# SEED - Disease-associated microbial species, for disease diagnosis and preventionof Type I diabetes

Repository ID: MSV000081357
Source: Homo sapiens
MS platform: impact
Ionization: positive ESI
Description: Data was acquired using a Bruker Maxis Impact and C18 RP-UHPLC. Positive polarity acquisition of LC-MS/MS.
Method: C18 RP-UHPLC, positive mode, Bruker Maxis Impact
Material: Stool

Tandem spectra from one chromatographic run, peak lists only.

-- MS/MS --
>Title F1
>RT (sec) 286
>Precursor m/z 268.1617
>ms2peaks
105.0352|18
107.0869|21
131.0859|17
189.0443|16
190.1242|17
193.1003|16
197.0159|16
207.1364|31
208.1385|18
215.0225|19
227.0597|32
238.1411|16
245.0707|20
248.2061|42
249.1497|35
249.2042|16
250.1532|20
268.1612|100

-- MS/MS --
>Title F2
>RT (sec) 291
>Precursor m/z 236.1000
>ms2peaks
97.1025|10
105.0351|31
125.0955|8
131.0014|8
149.0137|13
153.0238|27
171.0331|47
178.1239|11
183.0341|15
189.0445|69
193.0394|10
197.0502|10
199.0641|9
201.0441|19
207.0547|19
209.0505|36
215.0587|9
227.0607|100

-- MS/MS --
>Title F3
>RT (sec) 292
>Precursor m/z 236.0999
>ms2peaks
105.0343|41
131.0016|12
149.0137|13
153.0225|26
163.0759|12
171.0336|54
178.1230|25
183.0332|16
189.0442|72
193.0400|13
197.0484|10
201.0453|18
207.0545|21
209.0486|37
215.0605|10
217.0746|14
227.0597|100
231.0542|9

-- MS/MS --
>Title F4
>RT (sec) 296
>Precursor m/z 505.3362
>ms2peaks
227.1308|2
245.1423|1
247.0882|1
261.1106|2
265.1426|1
267.1585|2
285.1032|1
322.1081|7
323.1117|1
336.1240|19
337.1320|51
338.1364|7
387.2090|1
471.2613|1
502.2858|1
503.2643|3
503.3039|6
505.3366|100

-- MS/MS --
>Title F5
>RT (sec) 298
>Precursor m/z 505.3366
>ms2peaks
125.0978|2
191.1060|2
227.1283|5
233.0783|6
245.1389|2
247.0880|2
261.1112|4
265.1418|2
267.1572|5
283.1529|1
322.1061|2
336.1247|4
337.1313|10
387.2114|2
502.3240|2
503.2698|8
503.3009|10
505.3363|100

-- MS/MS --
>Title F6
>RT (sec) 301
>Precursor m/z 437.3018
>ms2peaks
93.0688|3
97.1006|3
105.0709|3
109.1019|4
123.0551|29
125.0959|7
135.0792|3
139.1111|4
141.0665|32
249.1451|4
417.2658|4
419.2909|7
420.2960|4
434.2549|6
434.3218|4
435.2721|100
435.3247|8
437.3011|58

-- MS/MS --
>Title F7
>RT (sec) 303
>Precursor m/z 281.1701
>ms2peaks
81.0694|11
93.0715|13
95.0875|14
105.0345|19
107.0480|29
117.0718|12
123.0444|18
129.0697|11
131.0860|11
133.0651|25
147.0790|13
183.0789|13
199.0748|33
210.1871|49
211.0760|100
212.0811|14
213.0888|16
225.0939|23

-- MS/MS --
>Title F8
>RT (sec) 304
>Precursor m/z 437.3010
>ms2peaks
81.0459|2
83.0860|2
123.0551|32
124.0601|3
133.1008|2
141.0659|33
142.0691|2
147.1163|2
157.0858|2
239.1482|2
249.1452|5
417.2615|2
419.2899|6
420.2960|2
434.2604|3
434.3285|3
435.2724|100
437.3018|55

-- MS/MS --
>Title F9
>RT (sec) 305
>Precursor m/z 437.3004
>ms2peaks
109.1012|2
111.0805|3
121.1031|2
123.0552|28
124.0576|2
135.1169|2
141.0659|26
142.0697|2
147.1162|2
159.1164|2
249.1475|3
385.3157|3
417.2611|2
419.2929|7
434.2617|4
434.3280|3
435.2721|100
437.3018|46

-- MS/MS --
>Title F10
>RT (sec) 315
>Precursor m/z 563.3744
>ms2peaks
125.0954|1
171.1015|1
213.1121|1
227.1267|3
228.1308|1
233.0785|1
245.1380|1
261.1087|2
323.1835|1
337.1047|1
353.1004|1
353.1943|1
373.1872|1
397.2231|1
415.2316|1
560.3252|2
561.3414|11
563.3756|100

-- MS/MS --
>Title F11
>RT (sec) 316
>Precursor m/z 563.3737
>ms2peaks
125.0958|1
171.1006|1
189.1118|1
213.1114|1
227.1268|4
245.1407|1
251.1219|1
261.1093|2
267.1585|1
323.1811|2
337.1034|1
373.1838|1
397.2200|1
415.2316|1
545.3454|1
560.3279|1
561.3426|11
563.3745|100

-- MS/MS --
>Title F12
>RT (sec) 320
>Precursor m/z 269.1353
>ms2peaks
91.0552|10
93.0690|16
95.0849|16
105.0694|14
107.0843|11
119.0836|9
133.1009|18
146.9944|10
151.1120|14
157.1022|9
159.1152|11
197.0133|14
228.1447|15
237.1511|21
246.1519|13
249.1450|15
267.1551|100
269.1359|16

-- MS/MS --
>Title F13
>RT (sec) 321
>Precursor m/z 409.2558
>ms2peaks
95.0876|3
125.0574|2
147.1128|2
159.1164|2
245.0657|2
365.1635|3
381.1618|3
385.1915|2
389.2234|4
389.3170|4
390.2698|2
391.3332|3
406.3058|3
407.2081|10
407.2394|18
407.2926|4
407.3324|3
409.2558|100

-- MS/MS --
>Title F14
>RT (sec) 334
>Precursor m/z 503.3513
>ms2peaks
105.0347|1
109.0997|1
121.1002|1
125.0973|1
133.0987|1
145.0990|1
147.1172|1
233.0776|1
261.1087|3
262.1122|1
267.1569|1
399.1577|1
433.2889|1
485.3295|1
500.2934|1
501.2798|4
501.3358|11
503.3526|100

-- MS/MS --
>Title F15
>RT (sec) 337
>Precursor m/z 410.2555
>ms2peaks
107.0850|10
145.1001|32
147.1150|13
149.1310|17
199.1468|17
201.1614|10
213.1614|11
215.1782|25
309.2558|94
310.2591|21
337.2500|31
355.2611|100
356.2646|25
373.2714|23
392.2454|40
392.7463|28
401.2506|46
401.7531|26

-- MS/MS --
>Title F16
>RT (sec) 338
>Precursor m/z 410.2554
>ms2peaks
145.1001|31
147.1158|11
149.1313|15
199.1463|14
201.1614|11
213.1620|10
215.1773|21
245.1506|10
309.2557|87
310.2585|19
337.2502|28
355.2605|100
356.2635|23
373.2712|20
392.2452|39
392.7483|26
401.2498|48
401.7516|28

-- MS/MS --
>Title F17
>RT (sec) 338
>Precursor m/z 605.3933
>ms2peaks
309.2555|26
310.2594|7
337.2506|10
355.2608|40
356.2638|11
373.2708|20
392.2457|54
392.7475|31
393.2486|10
401.2505|100
401.7517|59
402.2529|18
410.2551|61
410.7575|36
411.2590|11
447.2392|20
465.2495|6
605.3918|32

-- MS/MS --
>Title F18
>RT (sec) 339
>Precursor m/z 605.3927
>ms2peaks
309.2550|28
310.2585|8
337.2505|9
355.2607|38
356.2647|10
373.2709|18
392.2450|53
392.7475|30
393.2474|10
401.2498|100
401.7518|55
402.2545|16
409.2483|14
410.2556|56
410.7571|35
411.2584|11
447.2385|21
605.3917|27

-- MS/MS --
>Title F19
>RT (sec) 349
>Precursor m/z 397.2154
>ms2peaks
95.0859|15
109.0989|14
229.0718|20
231.0863|14
243.0868|12
245.0664|16
247.0820|54
259.0814|11
261.0989|13
335.1836|18
351.1818|20
353.1959|50
354.2028|13
369.1934|38
371.2068|41
395.1580|13
395.2385|24
397.2135|100

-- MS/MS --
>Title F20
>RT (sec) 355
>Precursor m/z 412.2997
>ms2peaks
81.0680|15
95.0851|29
107.0838|15
109.1002|17
119.0835|23
121.1002|27
133.0994|18
135.1156|27
147.1152|20
149.1317|18
161.1308|32
191.1774|20
195.1362|16
247.0859|18
357.2743|100
358.2789|24
410.2187|16
412.3019|40

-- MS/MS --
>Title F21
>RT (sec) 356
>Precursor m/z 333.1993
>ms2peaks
77.0389|1
95.0483|1
105.0321|39
106.0355|3
149.0574|100
150.0607|12
160.9893|4
178.9988|7
197.0094|11
215.0199|15
216.0232|1
267.0508|2
285.0616|2

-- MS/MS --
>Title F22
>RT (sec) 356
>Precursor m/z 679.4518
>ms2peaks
149.0568|2
211.2024|3
334.0926|4
337.1006|33
338.1044|7
357.2742|4
363.1161|3
363.1736|2
363.2092|4
364.2774|7
365.1315|30
365.2246|14
366.1346|6
366.2292|3
367.2055|12
385.1844|3
677.4348|14
679.4517|100

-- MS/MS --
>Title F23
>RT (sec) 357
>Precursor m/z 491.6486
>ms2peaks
105.0319|42
106.0355|3
149.0574|66
150.0605|7
178.9988|5
197.0089|8
215.0192|10
267.0500|7
273.0739|3
285.0600|9
334.0917|100
335.0945|14
345.0598|4
371.0750|15
372.0777|3
389.0851|10
475.1001|35
476.1032|10

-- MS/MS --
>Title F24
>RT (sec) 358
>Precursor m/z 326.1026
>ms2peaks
77.0390|4
95.0480|4
105.0320|88
106.0357|9
109.0999|2
149.0572|100
150.0611|12
163.0224|2
181.0326|7
189.0364|2
199.0416|14
200.0439|3
201.0421|2
207.0478|4
225.0574|11
226.0588|2
269.0820|2
303.0688|5

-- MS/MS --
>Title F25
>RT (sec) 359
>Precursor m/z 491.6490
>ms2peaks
105.0319|42
106.0351|3
149.0572|65
150.0608|7
160.9888|3
178.9987|5
197.0089|8
215.0191|9
267.0500|8
285.0600|9
334.0916|100
335.0943|14
345.0599|4
371.0749|15
372.0780|3
389.0850|9
475.0997|34
476.1030|10

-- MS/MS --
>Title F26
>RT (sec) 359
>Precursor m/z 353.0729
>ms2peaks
81.0690|50
105.0326|60
105.0688|57
107.0833|81
109.0997|56
119.0838|73
121.0988|59
133.0970|56
135.1145|94
145.0986|53
147.1147|100
149.1297|75
159.1147|49
161.1296|75
175.1441|56
215.0189|46
215.1759|92
247.1652|49

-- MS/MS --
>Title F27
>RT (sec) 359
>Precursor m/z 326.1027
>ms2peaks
77.0384|2
81.0713|1
93.0689|2
95.0477|5
105.0318|80
106.0351|7
149.0574|100
150.0601|7
163.0214|2
181.0307|4
189.0347|1
199.0419|13
200.0430|2
201.0405|2
207.0465|3
225.0573|8
303.0673|5
311.0745|2

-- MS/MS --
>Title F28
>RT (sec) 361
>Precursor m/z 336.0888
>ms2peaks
77.0383|4
95.0479|6
105.0320|100
106.0353|9
149.0572|92
150.0605|13
151.0623|3
160.9883|14
178.9986|29
180.0014|2
197.0087|48
198.0128|4
215.0190|68
216.0223|4
233.0292|3
249.0392|2
267.0500|7
285.0593|8

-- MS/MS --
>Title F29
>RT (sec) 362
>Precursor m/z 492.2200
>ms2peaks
105.0320|44
106.0353|3
149.0573|67
150.0606|6
160.9884|3
178.9989|5
197.0091|8
215.0193|10
267.0500|7
285.0602|9
334.0916|100
335.0945|10
345.0595|4
371.0751|15
372.0777|3
389.0850|9
475.0998|34
476.1026|9

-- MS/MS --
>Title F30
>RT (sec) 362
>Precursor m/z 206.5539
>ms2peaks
56.9669|2
77.0389|11
95.0474|13
105.0326|100
106.0361|4
116.9997|8
150.1242|3
150.9820|3
160.9880|24
161.9936|3
178.9984|61
180.0032|5
183.9998|6
190.1602|2
197.0092|88
198.0134|6
199.0422|3
